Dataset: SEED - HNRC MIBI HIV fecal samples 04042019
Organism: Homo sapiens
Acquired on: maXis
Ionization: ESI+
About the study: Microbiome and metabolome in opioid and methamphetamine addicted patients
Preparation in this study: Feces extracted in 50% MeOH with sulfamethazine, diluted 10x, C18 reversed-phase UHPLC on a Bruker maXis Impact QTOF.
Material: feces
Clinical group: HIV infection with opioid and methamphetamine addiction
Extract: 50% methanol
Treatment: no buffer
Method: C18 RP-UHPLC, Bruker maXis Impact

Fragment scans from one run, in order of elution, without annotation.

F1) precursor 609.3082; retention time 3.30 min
86.094 = 107 / 116.069 = 53 / 120.080 = 88 / 128.071 = 47 / 129.100 = 51 / 136.075 = 131 / 197.126 = 47 / 215.137 = 47 / 229.153 = 46 / 243.137 = 68 / 251.108 = 61 / 261.162 = 72 / 292.094 = 79 / 293.157 = 47 / 342.143 = 52 / 606.283 = 53 / 607.286 = 70 / 609.309 = 1000

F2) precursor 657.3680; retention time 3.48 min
86.096 = 55 / 116.068 = 39 / 129.102 = 34 / 136.075 = 40 / 180.100 = 79 / 228.132 = 22 / 235.106 = 22 / 279.138 = 24 / 329.110 = 26 / 351.168 = 22 / 353.139 = 26 / 396.154 = 24 / 430.214 = 27 / 536.266 = 25 / 640.234 = 24 / 654.329 = 35 / 655.325 = 47 / 657.367 = 1000

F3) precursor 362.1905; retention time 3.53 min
86.093 = 232 / 89.059 = 178 / 126.090 = 193 / 130.064 = 136 / 133.083 = 214 / 159.087 = 171 / 164.071 = 135 / 178.086 = 122 / 180.101 = 291 / 189.043 = 139 / 206.116 = 174 / 217.101 = 162 / 218.116 = 124 / 232.101 = 124 / 287.144 = 135 / 359.691 = 143 / 360.179 = 139 / 362.188 = 1000

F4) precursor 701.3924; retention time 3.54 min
84.079 = 7 / 101.066 = 8 / 115.088 = 8 / 121.086 = 7 / 151.037 = 7 / 159.089 = 14 / 180.100 = 29 / 187.145 = 7 / 199.109 = 7 / 246.108 = 7 / 291.167 = 8 / 305.170 = 7 / 331.164 = 7 / 444.136 = 7 / 698.300 = 8 / 698.379 = 16 / 699.367 = 8 / 701.393 = 1000

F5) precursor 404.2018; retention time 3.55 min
86.096 = 29 / 87.041 = 25 / 89.057 = 29 / 166.087 = 30 / 180.104 = 46 / 206.117 = 40 / 261.124 = 35 / 279.131 = 25 / 305.158 = 33 / 331.172 = 42 / 347.166 = 28 / 349.181 = 51 / 375.198 = 53 / 391.190 = 37 / 393.209 = 34 / 401.195 = 32 / 402.196 = 30 / 404.201 = 1000

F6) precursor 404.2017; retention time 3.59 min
84.081 = 213 / 86.096 = 214 / 120.081 = 147 / 132.094 = 178 / 133.062 = 271 / 136.072 = 217 / 138.089 = 135 / 139.037 = 269 / 146.058 = 143 / 151.038 = 385 / 166.087 = 205 / 180.099 = 131 / 206.116 = 209 / 244.114 = 161 / 271.093 = 321 / 279.130 = 247 / 333.119 = 131 / 404.197 = 1000

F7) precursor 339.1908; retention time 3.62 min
126.091 = 36 / 136.075 = 375 / 137.078 = 22 / 164.069 = 1000 / 165.073 = 67 / 182.080 = 128

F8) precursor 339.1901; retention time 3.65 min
120.082 = 42 / 126.089 = 39 / 136.074 = 234 / 137.077 = 37 / 138.086 = 30 / 164.070 = 1000 / 165.072 = 113 / 166.075 = 24 / 173.109 = 22 / 180.100 = 61 / 182.079 = 119 / 196.096 = 23 / 201.064 = 31

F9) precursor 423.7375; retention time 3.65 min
89.058 = 30 / 120.079 = 42 / 126.091 = 58 / 134.092 = 22 / 136.074 = 27 / 140.107 = 23 / 150.090 = 39 / 162.087 = 35 / 164.070 = 21 / 167.079 = 24 / 168.102 = 33 / 180.101 = 1000 / 181.104 = 80 / 230.134 = 33 / 277.100 = 23 / 302.136 = 24 / 393.207 = 25 / 421.258 = 26

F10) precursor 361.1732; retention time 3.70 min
84.081 = 37 / 108.080 = 68 / 120.077 = 70 / 126.092 = 73 / 128.070 = 51 / 135.087 = 37 / 148.072 = 66 / 152.078 = 47 / 160.076 = 77 / 162.092 = 40 / 178.082 = 43 / 194.080 = 39 / 194.117 = 42 / 204.062 = 1000 / 205.068 = 105 / 303.169 = 39 / 327.167 = 36 / 361.173 = 901

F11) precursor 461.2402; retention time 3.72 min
83.083 = 25 / 89.059 = 26 / 126.090 = 48 / 133.085 = 35 / 139.049 = 32 / 157.059 = 103 / 166.086 = 31 / 168.101 = 92 / 180.101 = 1000 / 181.104 = 126 / 336.153 = 30 / 391.191 = 29 / 393.209 = 41 / 414.302 = 39 / 435.224 = 48 / 437.230 = 34 / 458.285 = 47 / 459.293 = 25

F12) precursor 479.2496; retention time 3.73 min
120.080 = 150 / 126.089 = 73 / 129.100 = 51 / 136.074 = 60 / 144.080 = 49 / 159.089 = 65 / 164.070 = 94 / 175.104 = 60 / 180.101 = 1000 / 181.104 = 119 / 182.118 = 59 / 207.112 = 58 / 232.099 = 58 / 250.116 = 54 / 263.137 = 60 / 274.105 = 57 / 291.135 = 46 / 292.119 = 58

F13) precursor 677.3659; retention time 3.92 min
89.058 = 27 / 133.084 = 53 / 177.112 = 18 / 180.101 = 7 / 217.104 = 8 / 261.131 = 9 / 305.156 = 21 / 331.174 = 7 / 349.184 = 16 / 393.210 = 23 / 437.234 = 27 / 481.260 = 23 / 525.287 = 21 / 674.358 = 100 / 674.860 = 68 / 675.360 = 37 / 675.862 = 8 / 677.365 = 1000

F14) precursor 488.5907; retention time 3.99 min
89.057 = 100 / 126.090 = 90 / 133.088 = 87 / 180.103 = 365 / 182.077 = 86 / 287.138 = 105 / 305.153 = 94 / 331.131 = 88 / 345.144 = 1000 / 346.142 = 241 / 437.236 = 265 / 474.355 = 654 / 475.362 = 86 / 481.264 = 172 / 482.256 = 101 / 486.586 = 186 / 486.918 = 188 / 488.589 = 496

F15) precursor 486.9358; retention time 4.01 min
89.058 = 105 / 126.090 = 68 / 133.085 = 74 / 180.101 = 348 / 273.122 = 70 / 285.123 = 96 / 305.157 = 61 / 345.145 = 1000 / 346.140 = 180 / 347.152 = 73 / 359.161 = 163 / 360.190 = 67 / 393.211 = 73 / 410.209 = 57 / 437.235 = 112 / 474.354 = 116 / 481.264 = 211 / 485.287 = 62

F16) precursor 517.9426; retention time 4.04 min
89.059 = 107 / 126.090 = 52 / 133.085 = 174 / 177.113 = 45 / 180.102 = 265 / 233.069 = 49 / 261.130 = 62 / 305.156 = 70 / 349.182 = 186 / 393.209 = 169 / 394.214 = 65 / 437.238 = 233 / 481.262 = 187 / 500.276 = 61 / 515.286 = 44 / 515.936 = 238 / 516.276 = 167 / 517.941 = 1000

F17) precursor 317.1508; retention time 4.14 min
83.085 = 431 / 108.079 = 200 / 126.090 = 705 / 134.094 = 205 / 161.068 = 200 / 189.071 = 226 / 194.117 = 276 / 206.048 = 845 / 211.123 = 233 / 218.047 = 1000 / 219.057 = 281 / 224.055 = 533 / 236.058 = 352 / 242.063 = 248 / 254.069 = 255 / 267.117 = 243 / 273.126 = 207 / 311.106 = 462

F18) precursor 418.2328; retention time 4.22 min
83.084 = 54 / 126.091 = 86 / 162.091 = 34 / 166.085 = 30 / 180.101 = 119 / 204.102 = 57 / 218.081 = 88 / 220.098 = 38 / 221.102 = 34 / 232.097 = 391 / 233.101 = 65 / 246.108 = 42 / 264.123 = 49 / 274.108 = 81 / 291.110 = 30 / 292.118 = 1000 / 293.121 = 201 / 294.123 = 33

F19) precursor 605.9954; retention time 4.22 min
89.059 = 106 / 126.090 = 59 / 133.085 = 161 / 168.101 = 129 / 180.101 = 162 / 261.133 = 77 / 303.169 = 60 / 305.155 = 59 / 393.208 = 95 / 437.233 = 142 / 468.249 = 66 / 481.266 = 141 / 482.261 = 62 / 525.288 = 208 / 569.316 = 158 / 603.990 = 184 / 604.320 = 120 / 605.993 = 1000

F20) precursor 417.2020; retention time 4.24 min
83.085 = 34 / 126.090 = 81 / 160.074 = 28 / 162.091 = 27 / 176.107 = 32 / 180.101 = 85 / 204.101 = 51 / 218.080 = 66 / 220.095 = 63 / 232.096 = 414 / 233.098 = 69 / 246.112 = 27 / 250.105 = 40 / 264.124 = 36 / 274.106 = 47 / 292.117 = 1000 / 293.121 = 198 / 417.200 = 86

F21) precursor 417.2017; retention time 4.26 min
83.084 = 65 / 126.090 = 122 / 162.091 = 71 / 176.103 = 47 / 180.102 = 136 / 193.109 = 53 / 204.101 = 88 / 218.079 = 68 / 220.096 = 56 / 232.096 = 403 / 233.099 = 74 / 246.111 = 47 / 264.124 = 76 / 274.105 = 74 / 292.117 = 1000 / 293.119 = 176 / 414.337 = 58 / 417.198 = 72

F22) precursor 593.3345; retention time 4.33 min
120.080 = 51 / 180.101 = 131 / 285.159 = 73 / 299.141 = 70 / 299.176 = 420 / 300.182 = 955 / 301.108 = 56 / 301.189 = 446 / 302.191 = 62 / 344.172 = 90 / 345.179 = 406 / 346.186 = 96 / 424.261 = 532 / 425.264 = 287 / 469.255 = 195 / 470.265 = 1000 / 471.268 = 369 / 593.336 = 810

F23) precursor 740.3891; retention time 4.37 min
168.101 = 60 / 180.101 = 316 / 181.104 = 61 / 250.105 = 125 / 262.109 = 45 / 277.119 = 44 / 278.099 = 76 / 293.184 = 130 / 305.113 = 164 / 306.097 = 76 / 323.123 = 1000 / 324.126 = 184 / 434.226 = 77 / 448.207 = 272 / 449.208 = 70 / 470.266 = 66 / 595.350 = 112 / 596.353 = 46

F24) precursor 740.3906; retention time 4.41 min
168.101 = 78 / 180.102 = 190 / 250.106 = 148 / 262.107 = 60 / 278.103 = 58 / 293.184 = 167 / 305.112 = 193 / 306.097 = 122 / 323.122 = 1000 / 324.122 = 173 / 377.208 = 113 / 448.206 = 355 / 449.209 = 97 / 470.264 = 108 / 595.349 = 160 / 596.354 = 61 / 738.071 = 63 / 738.353 = 58

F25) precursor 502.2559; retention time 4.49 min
123.084 = 51 / 126.091 = 55 / 162.113 = 120 / 180.100 = 221 / 201.128 = 61 / 269.163 = 63 / 301.150 = 49 / 331.167 = 114 / 332.170 = 62 / 345.145 = 1000 / 346.149 = 218 / 346.183 = 48 / 357.137 = 51 / 377.113 = 190 / 378.124 = 57 / 467.209 = 124 / 499.273 = 56 / 500.280 = 92

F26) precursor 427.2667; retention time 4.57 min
95.084 = 28 / 108.081 = 28 / 121.102 = 26 / 137.059 = 89 / 147.117 = 26 / 166.086 = 30 / 168.101 = 27 / 180.100 = 64 / 224.062 = 25 / 301.182 = 27 / 308.069 = 64 / 309.070 = 42 / 335.212 = 29 / 337.235 = 35 / 345.186 = 39 / 351.085 = 50 / 414.343 = 27 / 427.266 = 1000

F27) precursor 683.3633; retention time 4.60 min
126.090 = 75 / 180.102 = 53 / 194.116 = 341 / 195.119 = 62 / 204.102 = 164 / 220.096 = 114 / 266.101 = 1000 / 267.105 = 143 / 268.116 = 72 / 293.183 = 69 / 303.170 = 352 / 304.173 = 88 / 319.202 = 186 / 320.203 = 65 / 391.185 = 145 / 470.262 = 47 / 595.350 = 50 / 681.344 = 44

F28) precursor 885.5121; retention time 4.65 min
180.099 = 13 / 343.165 = 77 / 344.169 = 19 / 439.187 = 14 / 468.250 = 61 / 469.253 = 21 / 591.316 = 16 / 593.333 = 28 / 595.351 = 11 / 617.248 = 16 / 635.340 = 10 / 759.422 = 17 / 760.429 = 133 / 761.433 = 64 / 762.430 = 15 / 883.420 = 15 / 883.498 = 76 / 885.514 = 1000

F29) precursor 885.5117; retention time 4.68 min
180.101 = 18 / 343.164 = 194 / 344.169 = 50 / 456.249 = 19 / 466.232 = 25 / 468.249 = 219 / 469.253 = 58 / 591.316 = 21 / 593.333 = 104 / 594.338 = 34 / 595.344 = 20 / 635.349 = 23 / 758.417 = 23 / 760.430 = 237 / 761.434 = 85 / 762.437 = 31 / 883.499 = 111 / 885.514 = 1000

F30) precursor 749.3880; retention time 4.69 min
180.100 = 26 / 288.134 = 40 / 314.113 = 70 / 332.123 = 384 / 333.127 = 96 / 439.197 = 33 / 457.210 = 52 / 481.206 = 86 / 499.220 = 342 / 500.221 = 102 / 606.294 = 95 / 607.295 = 31 / 617.332 = 34 / 624.303 = 865 / 625.307 = 280 / 626.308 = 67 / 731.375 = 27 / 749.387 = 1000

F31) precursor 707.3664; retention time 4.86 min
290.101 = 86 / 292.119 = 65 / 345.179 = 56 / 397.177 = 38 / 417.202 = 49 / 439.186 = 86 / 457.197 = 132 / 470.264 = 177 / 471.267 = 40 / 504.251 = 34 / 522.257 = 38 / 564.272 = 96 / 580.266 = 48 / 582.280 = 345 / 583.283 = 110 / 595.350 = 368 / 596.352 = 138 / 707.366 = 1000

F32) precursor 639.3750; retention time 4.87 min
126.090 = 70 / 168.102 = 188 / 180.100 = 281 / 181.104 = 72 / 204.101 = 636 / 205.104 = 58 / 222.112 = 904 / 223.109 = 162 / 291.176 = 66 / 293.185 = 138 / 301.155 = 216 / 303.170 = 1000 / 304.174 = 266 / 328.125 = 46 / 329.186 = 58 / 347.194 = 200 / 496.289 = 44 / 621.371 = 61

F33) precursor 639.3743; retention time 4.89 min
168.101 = 102 / 180.101 = 306 / 204.101 = 920 / 205.103 = 87 / 222.111 = 531 / 223.109 = 366 / 224.090 = 148 / 293.185 = 215 / 301.153 = 452 / 303.169 = 792 / 304.172 = 279 / 329.151 = 150 / 347.198 = 143 / 429.168 = 373 / 431.181 = 164 / 516.233 = 1000 / 517.235 = 217 / 621.361 = 101

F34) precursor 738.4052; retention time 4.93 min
168.101 = 21 / 180.101 = 1000 / 181.104 = 149 / 206.085 = 25 / 305.183 = 103 / 309.144 = 31 / 323.127 = 24 / 434.227 = 338 / 435.231 = 117 / 436.236 = 30 / 470.264 = 32 / 595.353 = 30 / 596.355 = 24 / 705.334 = 21

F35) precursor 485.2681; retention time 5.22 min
103.037 = 25 / 162.111 = 1000 / 163.114 = 90 / 324.158 = 32 / 342.175 = 21 / 413.305 = 40 / 426.190 = 102 / 427.197 = 36 / 470.262 = 23

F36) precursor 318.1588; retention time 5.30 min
120.080 = 69 / 121.089 = 47 / 136.111 = 29 / 137.059 = 292 / 138.062 = 48 / 138.088 = 76 / 162.088 = 32 / 180.101 = 1000 / 181.105 = 72 / 188.040 = 64 / 204.032 = 51 / 206.048 = 681 / 218.193 = 53 / 222.045 = 45 / 224.057 = 195 / 225.065 = 33 / 242.069 = 64 / 316.258 = 30

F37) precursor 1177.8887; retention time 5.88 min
339.268 = 107 / 340.271 = 25 / 357.279 = 1000 / 358.282 = 447 / 359.285 = 56 / 375.289 = 326 / 376.292 = 83 / 393.299 = 37 / 767.582 = 54 / 768.585 = 28 / 785.593 = 274 / 786.596 = 150 / 787.600 = 40

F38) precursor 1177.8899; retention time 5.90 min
339.268 = 61 / 357.279 = 1000 / 358.282 = 260 / 359.285 = 32 / 375.289 = 181 / 376.293 = 46 / 393.300 = 20 / 767.583 = 27 / 785.593 = 142 / 786.597 = 75 / 787.600 = 20

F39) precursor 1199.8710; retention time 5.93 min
413.266 = 23 / 415.282 = 1000 / 416.285 = 252 / 417.288 = 39 / 433.293 = 59 / 807.575 = 192 / 808.579 = 99 / 809.582 = 26

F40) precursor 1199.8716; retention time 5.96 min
413.266 = 47 / 415.282 = 1000 / 416.285 = 249 / 417.288 = 39 / 433.292 = 62 / 807.575 = 164 / 808.578 = 83 / 809.581 = 24

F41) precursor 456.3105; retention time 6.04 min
165.087 = 86 / 177.162 = 51 / 215.182 = 54 / 227.176 = 57 / 416.293 = 51 / 456.308 = 1000

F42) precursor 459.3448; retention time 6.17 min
147.114 = 77 / 165.089 = 84 / 191.174 = 54 / 219.038 = 54 / 431.250 = 79 / 457.327 = 108 / 459.345 = 1000

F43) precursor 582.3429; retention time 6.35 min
144.045 = 27 / 162.054 = 1000 / 163.056 = 52 / 190.049 = 368 / 191.054 = 37 / 208.060 = 520 / 209.062 = 60 / 221.151 = 30 / 247.167 = 20 / 357.276 = 122 / 358.281 = 44

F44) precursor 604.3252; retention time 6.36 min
230.042 = 1000 / 231.045 = 194 / 398.271 = 40 / 457.309 = 27 / 604.323 = 588

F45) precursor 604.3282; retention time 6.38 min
230.042 = 1000 / 231.042 = 114 / 397.272 = 91 / 523.205 = 35 / 604.326 = 427

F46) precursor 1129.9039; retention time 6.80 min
149.131 = 25 / 163.147 = 23 / 169.122 = 24 / 177.163 = 23 / 195.137 = 28 / 209.153 = 24 / 223.168 = 24 / 245.226 = 23 / 249.184 = 26 / 263.200 = 25 / 323.273 = 43 / 341.284 = 137 / 342.287 = 35 / 359.294 = 1000 / 360.298 = 269 / 361.301 = 33

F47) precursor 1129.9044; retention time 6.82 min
149.132 = 26 / 163.147 = 23 / 169.122 = 25 / 177.163 = 24 / 195.137 = 29 / 209.153 = 22 / 223.169 = 23 / 245.226 = 22 / 249.184 = 27 / 263.200 = 26 / 323.273 = 44 / 341.284 = 137 / 342.287 = 35 / 359.294 = 1000 / 360.298 = 258 / 361.301 = 34

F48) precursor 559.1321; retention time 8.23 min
73.045 = 25 / 185.988 = 24 / 208.029 = 22 / 223.061 = 31 / 225.049 = 22 / 267.001 = 26 / 267.999 = 25 / 268.999 = 38 / 281.052 = 23 / 283.046 = 25 / 301.062 = 30 / 301.209 = 98 / 355.066 = 21 / 356.070 = 25 / 357.069 = 89 / 358.067 = 22 / 556.351 = 31 / 559.130 = 1000

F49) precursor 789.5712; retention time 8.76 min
397.271 = 22 / 415.282 = 28 / 416.284 = 6 / 789.565 = 1000

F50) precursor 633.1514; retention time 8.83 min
264.273 = 52 / 266.283 = 56 / 266.996 = 70 / 268.999 = 52 / 281.048 = 63 / 333.120 = 247 / 334.118 = 104 / 345.119 = 134 / 355.067 = 46 / 357.070 = 108 / 520.502 = 74 / 538.517 = 176 / 633.151 = 1000

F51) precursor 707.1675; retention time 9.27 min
142.936 = 19 / 164.915 = 16 / 184.072 = 16 / 223.063 = 20 / 299.058 = 21 / 340.324 = 16 / 341.019 = 19 / 343.015 = 17 / 355.073 = 44 / 356.073 = 21 / 357.071 = 36 / 401.299 = 25 / 427.315 = 27 / 538.516 = 55 / 564.533 = 20 / 566.550 = 85 / 567.551 = 43 / 707.171 = 1000

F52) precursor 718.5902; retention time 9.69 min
158.962 = 37 / 266.282 = 186 / 267.287 = 40 / 272.257 = 149 / 284.295 = 257 / 284.813 = 42 / 323.266 = 42 / 341.275 = 38 / 416.315 = 128 / 520.508 = 118 / 521.517 = 42 / 538.519 = 1000 / 539.520 = 373 / 540.521 = 40 / 556.531 = 240 / 557.529 = 68 / 558.534 = 43 / 580.564 = 202

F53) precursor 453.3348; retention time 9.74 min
80.945 = 43 / 187.036 = 1000 / 188.038 = 108 / 189.003 = 42 / 453.332 = 161

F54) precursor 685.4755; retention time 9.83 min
184.891 = 59 / 287.195 = 155 / 311.250 = 52 / 413.234 = 161 / 414.233 = 76 / 429.337 = 53 / 443.249 = 79 / 457.328 = 55 / 458.326 = 59 / 519.260 = 71 / 540.430 = 76 / 564.511 = 134 / 565.491 = 53 / 655.466 = 706 / 656.467 = 233 / 657.472 = 59 / 664.623 = 80 / 685.475 = 1000

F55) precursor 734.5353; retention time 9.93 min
164.918 = 14 / 284.812 = 14 / 697.492 = 26 / 731.447 = 15 / 731.503 = 51 / 734.534 = 1000

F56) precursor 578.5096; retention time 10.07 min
443.347 = 48 / 576.483 = 44 / 578.515 = 1000

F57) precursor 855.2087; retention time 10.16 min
216.923 = 33 / 224.062 = 42 / 281.051 = 43 / 341.011 = 44 / 342.016 = 30 / 355.071 = 163 / 356.072 = 61 / 357.065 = 88 / 358.068 = 31 / 371.100 = 51 / 373.103 = 31 / 429.087 = 39 / 430.092 = 34 / 851.682 = 62 / 852.703 = 54 / 855.206 = 1000

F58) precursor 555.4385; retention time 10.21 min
252.269 = 70 / 254.251 = 21 / 264.268 = 250 / 265.274 = 27 / 266.288 = 20 / 267.002 = 19 / 282.279 = 63 / 284.294 = 63 / 285.300 = 30 / 355.070 = 23 / 520.514 = 29 / 538.523 = 63 / 552.636 = 26 / 555.436 = 1000

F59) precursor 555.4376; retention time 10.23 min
252.266 = 43 / 264.270 = 120 / 266.278 = 78 / 282.285 = 33 / 537.422 = 41 / 538.516 = 62 / 552.643 = 71 / 553.632 = 35 / 555.435 = 1000

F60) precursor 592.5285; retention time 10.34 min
457.361 = 42 / 589.393 = 23 / 589.430 = 29 / 590.476 = 100 / 592.529 = 1000

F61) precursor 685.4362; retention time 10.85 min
685.297 = 6 / 685.437 = 1000

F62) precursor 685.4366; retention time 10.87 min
685.436 = 1000

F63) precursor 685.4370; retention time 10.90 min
685.436 = 1000

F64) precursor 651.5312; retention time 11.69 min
226.947 = 49 / 287.196 = 836 / 288.198 = 128 / 409.301 = 89 / 410.311 = 31 / 651.529 = 1000

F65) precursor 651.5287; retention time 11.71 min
287.195 = 894 / 288.198 = 156 / 409.304 = 67 / 410.307 = 26 / 411.312 = 23 / 648.448 = 20 / 651.531 = 1000

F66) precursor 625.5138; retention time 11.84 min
158.960 = 35 / 218.921 = 37 / 226.951 = 44 / 287.196 = 438 / 288.203 = 45 / 383.287 = 97 / 393.974 = 75 / 395.962 = 38 / 413.978 = 61 / 455.991 = 53 / 475.987 = 32 / 477.992 = 83 / 540.006 = 193 / 541.002 = 53 / 558.016 = 38 / 622.027 = 1000 / 623.029 = 306 / 625.516 = 614

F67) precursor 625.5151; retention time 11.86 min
158.968 = 38 / 226.951 = 70 / 273.185 = 60 / 287.195 = 449 / 288.197 = 54 / 383.293 = 51 / 413.976 = 38 / 415.971 = 70 / 455.990 = 64 / 477.995 = 48 / 540.002 = 128 / 558.020 = 69 / 622.029 = 1000 / 623.028 = 334 / 625.516 = 578
